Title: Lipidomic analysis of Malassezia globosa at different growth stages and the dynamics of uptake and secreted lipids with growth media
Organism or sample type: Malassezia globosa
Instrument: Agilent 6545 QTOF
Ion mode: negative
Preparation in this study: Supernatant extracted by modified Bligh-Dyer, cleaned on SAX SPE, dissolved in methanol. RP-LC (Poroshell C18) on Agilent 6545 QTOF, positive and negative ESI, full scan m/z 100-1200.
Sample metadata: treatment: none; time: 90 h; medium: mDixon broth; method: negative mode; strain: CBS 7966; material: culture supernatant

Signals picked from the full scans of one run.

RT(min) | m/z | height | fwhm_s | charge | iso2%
16.23 | 142.925 | 1.1e3 | 11 | - | -
16.23 | 128.002 | 1.0e3 | 10 | - | -
16.25 | 129.003 | 1.2e3 | 7 | - | -
16.26 | 505.319 | 9.9e2 | 9 | - | -
16.26 | 202.999 | 9.3e2 | 3 | - | -
16.26 | 176.020 | 1.1e3 | 6 | - | -
16.27 | 104.001 | 1.5e3 | 3 | - | -
16.28 | 116.026 | 9.9e2 | 8 | - | -
16.28 | 245.029 | 9.2e2 | 5 | - | -
16.31 | 102.005 | 1.4e3 | 3 | - | -
16.32 | 132.013 | 2.3e3 | 8 | - | -
16.32 | 129.002 | 1.4e3 | 7 | - | -
16.32 | 158.026 | 9.5e2 | 15 | - | -
16.34 | 200.060 | 9.9e2 | 2 | - | -
16.36 | 501.306 | 1.0e3 | 11 | - | -
16.37 | 168.836 | 1.2e3 | 7 | - | -
16.38 | 231.014 | 1.2e3 | 6 | - | -
16.40 | 220.028 | 1.1e3 | 8 | - | -
16.41 | 128.999 | 1.4e3 | 8 | - | -
16.41 | 218.053 | 1.2e3 | 6 | - | -
16.41 | 162.893 | 9.3e2 | 5 | - | -
16.43 | 132.923 | 2.3e3 | 9 | - | -
16.43 | 230.014 | 1.0e3 | 8 | - | -
16.44 | 175.873 | 1.3e3 | 5 | - | -
16.44 | 186.957 | 1.1e3 | 8 | - | -
16.44 | 192.016 | 9.4e2 | 7 | - | -
16.46 | 247.024 | 1.2e3 | 26 | - | -
16.46 | 162.007 | 9.3e2 | 4 | - | -
16.46 | 145.049 | 1.0e3 | 14 | - | -
16.46 | 607.461 | 9.3e2 | 13 | - | -
16.47 | 160.011 | 1.5e3 | 4 | - | -
16.47 | 429.285 | 1.1e3 | 5 | - | -
16.47 | 415.323 | 1.0e3 | 8 | - | -
16.48 | 459.316 | 1.7e3 | 15 | - | -
16.48 | 416.326 | 1.1e3 | 6 | - | -
16.49 | 129.001 | 1.1e3 | 2 | - | -
16.50 | 177.000 | 9.6e2 | 3 | - | -
16.51 | 156.014 | 1.6e3 | 6 | - | -
16.51 | 730.620 | 1.0e3 | 9 | - | -
16.52 | 128.002 | 1.1e3 | 5 | - | -
16.53 | 490.317 | 1.2e3 | 20 | - | -
16.53 | 231.013 | 1.1e3 | 6 | - | -
16.53 | 221.024 | 1.0e3 | 3 | - | -
16.54 | 530.468 | 2.0e3 | 7 | - | -
16.56 | 232.012 | 2.2e3 | 8 | - | -
16.56 | 501.307 | 9.6e2 | 13 | - | -
16.56 | 729.618 | 1.9e3 | 12 | - | -
16.56 | 128.999 | 1.4e3 | 5 | - | -
16.56 | 255.234 | 1.2e3 | 5 | - | -
16.56 | 1175.778 | 1.0e3 | 12 | - | -
16.56 | 500.311 | 1.0e3 | 7 | - | -
16.57 | 155.017 | 1.1e3 | 6 | - | -
16.57 | 265.149 | 1.1e3 | 16 | - | -
16.58 | 557.336 | 9.8e2 | 8 | - | -
16.59 | 461.331 | 1.2e3 | 3 | 1 | -
16.60 | 560.331 | 1.1e3 | 12 | - | -
16.61 | 191.016 | 1.8e3 | 19 | - | -
16.61 | 262.039 | 9.7e2 | 6 | - | -
16.62 | 462.313 | 1.2e3 | 17 | - | -
16.62 | 233.029 | 1.1e3 | 18 | - | -
16.63 | 176.020 | 1.3e3 | 6 | - | -
16.63 | 246.065 | 1.2e3 | 15 | - | -
16.63 | 216.016 | 1.0e3 | 4 | - | -
16.64 | 129.002 | 1.2e3 | 3 | - | -
16.64 | 657.515 | 2.0e3 | 5 | - | -
16.64 | 248.025 | 1.6e3 | 38 | - | -
16.66 | 201.055 | 1.4e3 | 3 | - | -
16.66 | 128.999 | 1.3e3 | 8 | - | -
16.66 | 443.319 | 9.6e2 | 6 | - | -
16.66 | 102.005 | 1.1e3 | 6 | - | -
16.66 | 658.519 | 9.3e2 | 5 | - | -
16.67 | 726.504 | 1.3e3 | 8 | - | -
16.67 | 105.017 | 1.1e3 | 7 | - | -
16.67 | 193.011 | 1.1e3 | 13 | - | -
16.67 | 125.899 | 1.0e3 | 10 | - | -
16.68 | 223.028 | 1.5e3 | 4 | - | -
16.69 | 186.956 | 1.2e3 | 5 | - | -
16.69 | 1315.302 | 1.1e3 | 4 | 1 | 110
16.69 | 501.321 | 1.0e3 | 9 | - | -
16.69 | 165.041 | 1.7e3 | 7 | - | -
16.69 | 123.902 | 1.4e3 | 3 | - | -
16.70 | 239.060 | 2.0e3 | 5 | - | -
16.70 | 557.334 | 1.1e3 | 6 | - | -
16.70 | 245.028 | 9.8e2 | 6 | - | -
16.71 | 313.080 | 1.9e3 | 2 | - | -
16.71 | 112.007 | 1.3e3 | 5 | - | -
16.72 | 462.318 | 1.0e3 | 2 | - | -
16.73 | 189.022 | 1.1e3 | 3 | - | -
16.76 | 502.324 | 9.9e2 | 8 | - | -
16.77 | 461.330 | 9.8e2 | 8 | - | -
16.79 | 472.315 | 1.3e3 | 23 | - | -
16.80 | 128.999 | 1.3e3 | 9 | - | -
16.80 | 249.021 | 2.0e3 | 5 | - | -
16.83 | 221.025 | 9.7e2 | 11 | - | -
16.85 | 190.019 | 1.9e3 | 7 | - | -
16.87 | 1228.286 | 1.4e3 | 6 | 1 | -
16.88 | 458.318 | 9.8e2 | 22 | - | -
16.89 | 1227.284 | 1.3e3 | 5 | - | -
16.89 | 173.060 | 9.9e2 | 4 | - | -
16.90 | 148.008 | 1.6e3 | 10 | - | -
16.90 | 201.056 | 1.0e3 | 5 | - | -
16.93 | 109.041 | 1.1e3 | 4 | - | -
16.93 | 461.330 | 1.2e3 | 7 | - | -
16.93 | 1197.238 | 1.1e3 | 3 | 1 | -
16.95 | 490.319 | 1.1e3 | 9 | - | -
16.95 | 501.310 | 9.3e2 | 14 | - | -
16.96 | 176.006 | 1.1e3 | 6 | - | -
16.97 | 175.021 | 1.9e3 | 2 | - | -
16.97 | 161.006 | 1.3e3 | 2 | - | -
16.98 | 513.329 | 1.6e3 | 14 | - | -
17.00 | 233.030 | 1.3e3 | 3 | - | -
17.00 | 177.016 | 1.0e3 | 13 | - | -
17.00 | 230.014 | 9.3e2 | 20 | - | -
17.01 | 104.001 | 2.1e3 | 2 | - | -
17.02 | 174.024 | 1.6e3 | 6 | - | -
17.02 | 416.326 | 9.6e2 | 19 | - | -
17.03 | 170.833 | 1.6e3 | 2 | - | -
17.03 | 1181.295 | 9.4e2 | 4 | - | -
17.04 | 129.021 | 2.0e3 | 4 | - | -
17.04 | 462.313 | 1.5e3 | 22 | - | -
17.04 | 443.320 | 9.4e2 | 9 | - | -
17.05 | 504.321 | 9.3e2 | 8 | - | -
17.05 | 113.003 | 1.8e3 | 9 | - | -
17.07 | 128.999 | 1.7e3 | 14 | - | -
17.09 | 219.029 | 1.3e3 | 7 | - | -
17.09 | 154.984 | 9.9e2 | 6 | - | -
17.09 | 218.053 | 1.1e3 | 3 | - | -
17.09 | 528.324 | 1.0e3 | 5 | - | -
17.10 | 176.005 | 1.1e3 | 8 | - | -
17.10 | 158.975 | 9.6e2 | 14 | - | -
17.10 | 527.449 | 1.1e3 | 6 | - | -
17.12 | 165.041 | 1.1e3 | 3 | - | -
17.12 | 186.957 | 1.1e3 | 10 | - | -
17.12 | 156.014 | 1.4e3 | 10 | - | -
17.12 | 452.295 | 9.5e2 | 10 | - | -
17.13 | 502.325 | 9.4e2 | 19 | - | -
17.14 | 173.010 | 9.9e2 | 8 | - | -
17.14 | 445.319 | 1.3e3 | 3 | - | -
17.15 | 503.322 | 1.2e3 | 18 | - | -
17.17 | 161.004 | 1.2e3 | 12 | - | -
17.18 | 246.066 | 1.0e3 | 7 | - | -
17.18 | 234.026 | 1.4e3 | 9 | - | -
17.18 | 221.025 | 1.3e3 | 15 | - | -
17.18 | 104.021 | 9.8e2 | 6 | - | -
17.18 | 490.320 | 9.4e2 | 4 | - | -
17.19 | 284.269 | 1.0e3 | 13 | - | -
17.20 | 218.928 | 2.2e3 | 9 | - | -
17.22 | 453.291 | 9.9e2 | 4 | - | -
17.23 | 206.014 | 1.6e3 | 7 | - | -
17.23 | 957.969 | 9.7e2 | 5 | - | -
17.24 | 207.010 | 1.4e3 | 3 | - | -
17.24 | 220.028 | 9.7e2 | 5 | - | -
17.25 | 221.008 | 1.1e3 | 3 | - | -
17.25 | 490.316 | 1.4e3 | 3 | - | -
17.27 | 155.017 | 9.8e2 | 4 | - | -
17.28 | 160.009 | 1.2e3 | 11 | - | -
17.28 | 501.307 | 1.2e3 | 17 | - | -
17.28 | 119.025 | 1.1e3 | 5 | - | -
17.29 | 247.025 | 1.0e3 | 5 | - | -
17.29 | 255.234 | 9.7e2 | 7 | - | -
17.29 | 561.328 | 9.7e2 | 4 | - | -
17.29 | 139.007 | 1.4e3 | 2 | - | -
17.29 | 429.285 | 1.2e3 | 6 | - | -
17.30 | 176.005 | 1.0e3 | 4 | - | -
17.30 | 218.013 | 9.6e2 | 7 | - | -
17.31 | 161.004 | 1.4e3 | 4 | - | -
17.31 | 257.937 | 1.1e3 | 11 | - | -
17.32 | 182.988 | 1.2e3 | 7 | - | -
17.33 | 312.173 | 1.2e3 | 1 | - | -
17.34 | 532.320 | 1.6e3 | 3 | - | -
17.35 | 475.307 | 9.9e2 | 11 | - | -
17.36 | 247.025 | 9.4e2 | 4 | - | -
17.39 | 231.013 | 9.7e2 | 14 | - | -
17.40 | 147.064 | 9.5e2 | 6 | - | -
17.44 | 128.999 | 1.7e3 | 6 | - | -
17.44 | 247.062 | 1.4e3 | 6 | - | -
17.44 | 123.902 | 1.1e3 | 8 | - | -
17.44 | 559.329 | 1.9e3 | 29 | - | -
17.44 | 192.015 | 1.1e3 | 3 | - | -
17.44 | 158.025 | 9.7e2 | 3 | - | -
17.45 | 557.370 | 1.1e3 | 21 | - | -
17.45 | 134.865 | 1.2e3 | 11 | - | -
17.46 | 219.049 | 1.7e3 | 6 | - | -
17.47 | 558.332 | 1.8e3 | 6 | - | -
17.48 | 142.925 | 9.9e2 | 7 | - | -
17.48 | 128.002 | 1.2e3 | 2 | - | -
17.48 | 161.006 | 1.0e3 | 6 | - | -
17.48 | 173.009 | 1.0e3 | 19 | - | -
17.48 | 189.022 | 9.4e2 | 4 | - | -
17.49 | 105.017 | 1.2e3 | 3 | - | -
17.49 | 116.025 | 1.1e3 | 9 | - | -
17.49 | 429.285 | 9.8e2 | 6 | - | -
17.51 | 445.317 | 1.0e3 | 3 | - | -
17.51 | 461.331 | 1.1e3 | 3 | - | -
17.52 | 102.005 | 1.1e3 | 3 | - | -
17.53 | 255.234 | 9.9e2 | 6 | - | -
17.53 | 104.997 | 2.6e3 | 15 | - | -
17.53 | 263.034 | 1.0e3 | 4 | - | -
17.54 | 116.928 | 1.3e3 | 6 | - | -
17.54 | 529.322 | 1.2e3 | 36 | - | -
17.54 | 418.325 | 1.2e3 | 9 | - | -
17.54 | 201.056 | 1.2e3 | 9 | - | -
17.55 | 428.308 | 1.1e3 | 14 | - | -
17.56 | 232.013 | 2.2e3 | 2 | - | -
17.56 | 461.329 | 1.0e3 | 1 | - | -
17.57 | 458.318 | 9.8e2 | 8 | - | -
17.58 | 177.002 | 1.2e3 | 6 | - | -
17.60 | 560.331 | 9.7e2 | 57 | - | -
17.60 | 415.320 | 1.7e3 | 3 | - | -
17.60 | 335.013 | 1.4e3 | 9 | - | -
17.61 | 217.035 | 9.3e2 | 5 | - | -
17.61 | 177.001 | 9.9e2 | 9 | - | -
17.62 | 165.041 | 2.4e3 | 5 | - | -
17.62 | 1392.318 | 1.0e3 | 3 | 1 | 47
17.63 | 239.060 | 1.7e3 | 7 | - | -
17.63 | 218.032 | 1.6e3 | 8 | - | -
17.64 | 313.079 | 1.4e3 | 9 | - | -
17.64 | 474.312 | 1.1e3 | 7 | - | -
17.64 | 429.304 | 1.6e3 | 23 | - | -
17.64 | 247.025 | 9.5e2 | 12 | - | -
17.65 | 501.322 | 9.3e2 | 12 | - | -
17.66 | 517.322 | 1.7e3 | 5 | - | -
17.66 | 174.024 | 1.6e3 | 7 | - | -
17.66 | 461.330 | 1.1e3 | 15 | - | -
17.67 | 161.004 | 1.1e3 | 12 | - | -
17.69 | 118.996 | 1.1e3 | 3 | - | -
17.71 | 452.295 | 1.4e3 | 5 | - | -
17.73 | 755.625 | 9.4e2 | 14 | - | -
17.74 | 186.007 | 1.5e3 | 6 | - | -
17.74 | 134.894 | 1.2e3 | 8 | - | -
17.75 | 445.318 | 1.5e3 | 7 | - | -
17.76 | 501.307 | 1.1e3 | 19 | - | -
17.77 | 160.009 | 1.1e3 | 3 | - | -
17.77 | 730.620 | 1.4e3 | 8 | - | -
17.77 | 713.622 | 9.4e2 | 19 | - | -
17.78 | 202.998 | 1.7e3 | 4 | - | -
17.78 | 204.996 | 1.4e3 | 5 | - | -
17.78 | 202.002 | 1.3e3 | 3 | - | -
17.78 | 204.000 | 1.1e3 | 4 | - | -
17.79 | 1176.782 | 9.6e2 | 21 | - | -
17.79 | 297.154 | 9.6e2 | 12 | - | -
17.80 | 216.016 | 1.0e3 | 2 | - | -
17.84 | 219.029 | 1.3e3 | 4 | - | -
17.84 | 221.008 | 1.0e3 | 3 | - | -
17.85 | 472.314 | 1.2e3 | 5 | - | -
17.85 | 250.021 | 9.9e2 | 4 | - | -
17.86 | 248.024 | 1.5e3 | 2 | - | -
17.87 | 170.833 | 1.6e3 | 2 | - | -
17.89 | 163.003 | 1.6e3 | 4 | - | -
17.89 | 1301.304 | 1.3e3 | 5 | 1 | 90
17.90 | 326.188 | 1.2e3 | 6 | - | -
17.90 | 219.011 | 9.9e2 | 5 | - | -
17.90 | 206.014 | 1.1e3 | 15 | - | -
17.91 | 255.234 | 1.1e3 | 4 | - | -
17.92 | 1175.779 | 1.1e3 | 17 | - | -
17.93 | 1271.255 | 1.0e3 | 7 | - | -
17.94 | 128.998 | 1.5e3 | 9 | - | -
17.94 | 129.006 | 1.0e3 | 3 | - | -
17.95 | 461.331 | 1.0e3 | 4 | - | -
17.95 | 173.009 | 9.4e2 | 5 | - | -
17.96 | 1272.256 | 1.2e3 | 7 | 1 | 58
17.96 | 161.005 | 1.1e3 | 6 | - | -
17.99 | 294.184 | 9.9e2 | 7 | - | -
18.02 | 221.024 | 1.1e3 | 4 | - | -
18.02 | 530.321 | 2.3e3 | 19 | - | -
18.02 | 134.865 | 1.4e3 | 3 | - | -
18.03 | 174.007 | 2.3e3 | 13 | - | -
18.04 | 145.049 | 1.1e3 | 2 | - | -
18.05 | 665.553 | 1.0e3 | 6 | - | -
18.06 | 284.269 | 1.1e3 | 8 | - | -
18.08 | 235.023 | 1.8e3 | 4 | - | -
18.08 | 429.303 | 1.6e3 | 14 | - | -
18.09 | 461.331 | 1.2e3 | 10 | - | -
18.10 | 161.005 | 9.5e2 | 4 | - | -
18.11 | 174.024 | 1.0e3 | 10 | - | -
18.11 | 220.027 | 1.1e3 | 2 | - | -
18.11 | 247.026 | 1.1e3 | 9 | - | -
18.12 | 686.549 | 1.6e3 | 6 | - | -
18.12 | 105.017 | 1.5e3 | 5 | - | -
18.12 | 684.548 | 1.7e3 | 2 | - | -
18.12 | 109.040 | 1.1e3 | 3 | - | -
18.12 | 825.630 | 9.4e2 | 32 | - | -
18.13 | 146.012 | 1.8e3 | 6 | - | -
18.14 | 754.535 | 2.0e3 | 7 | - | -
18.14 | 162.007 | 1.1e3 | 8 | - | -
18.15 | 783.546 | 1.2e3 | 6 | - | -
18.15 | 102.005 | 9.9e2 | 11 | - | -
18.15 | 326.189 | 1.1e3 | 8 | - | -
18.15 | 782.547 | 9.6e2 | 5 | - | -
18.16 | 757.538 | 9.3e2 | 7 | - | -
18.17 | 193.011 | 9.9e2 | 11 | - | -
18.17 | 309.175 | 1.1e3 | 6 | - | -
18.18 | 247.062 | 1.1e3 | 4 | - | -
18.19 | 116.929 | 1.4e3 | 2 | - | -
18.19 | 145.898 | 1.3e3 | 2 | - | -
18.20 | 187.004 | 2.0e3 | 6 | - | -
18.21 | 202.999 | 1.0e3 | 5 | - | -
18.21 | 146.012 | 1.5e3 | 3 | - | -
18.21 | 160.009 | 1.4e3 | 5 | - | -
18.22 | 177.002 | 1.1e3 | 19 | - | -
18.22 | 219.049 | 1.7e3 | 12 | - | -
18.22 | 533.317 | 9.5e2 | 8 | - | -
18.24 | 191.016 | 1.8e3 | 6 | - | -
18.24 | 462.314 | 1.5e3 | 5 | - | -
18.24 | 206.015 | 1.5e3 | 9 | - | -
18.24 | 221.025 | 1.0e3 | 12 | - | -
18.25 | 504.323 | 9.4e2 | 8 | - | -
18.26 | 139.007 | 1.8e3 | 14 | - | -
18.26 | 161.005 | 9.4e2 | 11 | - | -
18.27 | 1011.873 | 2.5e3 | 6 | 1 | 29
18.27 | 119.025 | 1.0e3 | 4 | - | -
18.27 | 557.334 | 9.5e2 | 2 | - | -
18.27 | 216.016 | 9.3e2 | 5 | - | -
18.27 | 104.997 | 2.5e3 | 43 | - | -
18.27 | 490.314 | 1.3e3 | 10 | - | -
18.29 | 128.998 | 1.5e3 | 4 | - | -
18.29 | 461.330 | 1.3e3 | 9 | 1 | -
18.30 | 175.874 | 1.5e3 | 7 | - | -
18.30 | 218.053 | 1.3e3 | 2 | - | -
18.30 | 154.984 | 9.6e2 | 6 | - | -
18.32 | 460.315 | 2.2e3 | 44 | - | -
18.32 | 502.324 | 1.0e3 | 12 | - | -
18.33 | 529.323 | 1.1e3 | 29 | - | -
18.33 | 825.624 | 9.4e2 | 3 | 1 | -
18.35 | 474.313 | 9.9e2 | 21 | - | -
18.36 | 104.001 | 1.2e3 | 8 | - | -
18.37 | 142.925 | 1.2e3 | 4 | - | -
18.37 | 175.022 | 1.2e3 | 6 | - | -
18.37 | 418.325 | 1.2e3 | 9 | - | -
18.37 | 192.016 | 1.1e3 | 3 | - | -
18.37 | 501.326 | 1.0e3 | 9 | - | -
18.39 | 459.316 | 1.8e3 | 12 | - | -
18.39 | 136.862 | 9.7e2 | 4 | - | -
18.40 | 172.830 | 1.0e3 | 15 | - | -
18.41 | 246.065 | 1.0e3 | 12 | - | -
18.42 | 129.004 | 1.3e3 | 2 | - | -
18.42 | 265.149 | 1.2e3 | 3 | - | -
18.43 | 248.025 | 1.1e3 | 3 | - | -
18.44 | 149.005 | 1.5e3 | 4 | - | -
18.44 | 207.010 | 1.4e3 | 3 | - | -
18.44 | 217.013 | 9.8e2 | 5 | - | -
18.44 | 501.316 | 9.3e2 | 3 | - | -
18.45 | 475.307 | 1.0e3 | 10 | - | -
18.45 | 176.020 | 1.5e3 | 2 | - | -
18.46 | 487.353 | 1.6e3 | 4 | - | -
18.46 | 461.330 | 1.5e3 | 5 | - | -
18.46 | 128.998 | 1.3e3 | 4 | - | -
18.46 | 503.322 | 1.5e3 | 14 | - | -
18.46 | 174.025 | 1.1e3 | 5 | - | -
18.46 | 529.325 | 9.9e2 | 7 | - | -
18.47 | 313.080 | 1.9e3 | 5 | - | -
18.47 | 257.938 | 1.4e3 | 2 | - | -
18.47 | 249.021 | 1.1e3 | 4 | - | -
18.47 | 1467.337 | 9.3e2 | 5 | 1 | -
18.47 | 201.022 | 1.3e3 | 2 | - | -
18.47 | 1463.339 | 1.1e3 | 5 | - | -
18.48 | 1464.338 | 1.6e3 | 5 | 1 | 70
18.48 | 234.026 | 1.5e3 | 5 | - | -
18.48 | 118.001 | 1.1e3 | 5 | - | -
18.49 | 223.029 | 1.8e3 | 8 | - | -
18.50 | 102.005 | 1.1e3 | 6 | - | -
18.50 | 190.018 | 1.9e3 | 2 | - | -
18.51 | 201.056 | 9.5e2 | 5 | - | -
18.52 | 132.868 | 1.3e3 | 7 | - | -
18.53 | 109.041 | 1.2e3 | 3 | - | -
18.53 | 173.009 | 1.2e3 | 4 | - | -
18.53 | 429.304 | 1.6e3 | 21 | - | -
18.55 | 218.031 | 1.3e3 | 4 | - | -
18.55 | 115.002 | 1.2e3 | 2 | - | -
18.56 | 532.320 | 1.6e3 | 32 | - | -
18.56 | 148.008 | 1.3e3 | 2 | - | -
18.56 | 186.956 | 1.3e3 | 6 | - | -
18.56 | 281.249 | 9.9e2 | 8 | - | -
18.56 | 189.023 | 9.2e2 | 20 | - | -
18.57 | 218.052 | 1.0e3 | 12 | - | -
18.57 | 309.175 | 1.0e3 | 8 | - | -
18.58 | 218.928 | 1.6e3 | 5 | - | -
18.59 | 112.007 | 1.8e3 | 3 | - | -
18.59 | 105.017 | 1.3e3 | 3 | - | -
18.60 | 415.321 | 1.6e3 | 14 | - | -
18.60 | 475.311 | 9.6e2 | 4 | - | -
18.60 | 500.308 | 9.2e2 | 3 | - | -
18.61 | 247.025 | 9.6e2 | 3 | - | -
18.63 | 558.332 | 1.1e3 | 12 | - | -
18.64 | 529.465 | 1.0e3 | 4 | - | -
18.65 | 428.308 | 1.0e3 | 8 | - | -
18.65 | 501.321 | 1.1e3 | 5 | - | -
18.66 | 145.049 | 1.2e3 | 7 | - | -
18.67 | 128.998 | 1.2e3 | 8 | - | -
18.68 | 116.025 | 9.2e2 | 2 | - | -
18.68 | 557.372 | 1.4e3 | 2 | - | -
18.68 | 201.022 | 1.3e3 | 10 | - | -
18.68 | 529.322 | 1.1e3 | 11 | - | -
18.70 | 262.038 | 9.2e2 | 10 | - | -
18.70 | 501.308 | 1.2e3 | 26 | - | -
18.70 | 161.004 | 9.6e2 | 7 | - | -
18.71 | 163.004 | 1.3e3 | 3 | - | -
18.75 | 155.018 | 1.1e3 | 2 | - | -
18.77 | 109.041 | 9.7e2 | 1 | - | -
18.78 | 162.007 | 1.2e3 | 4 | - | -
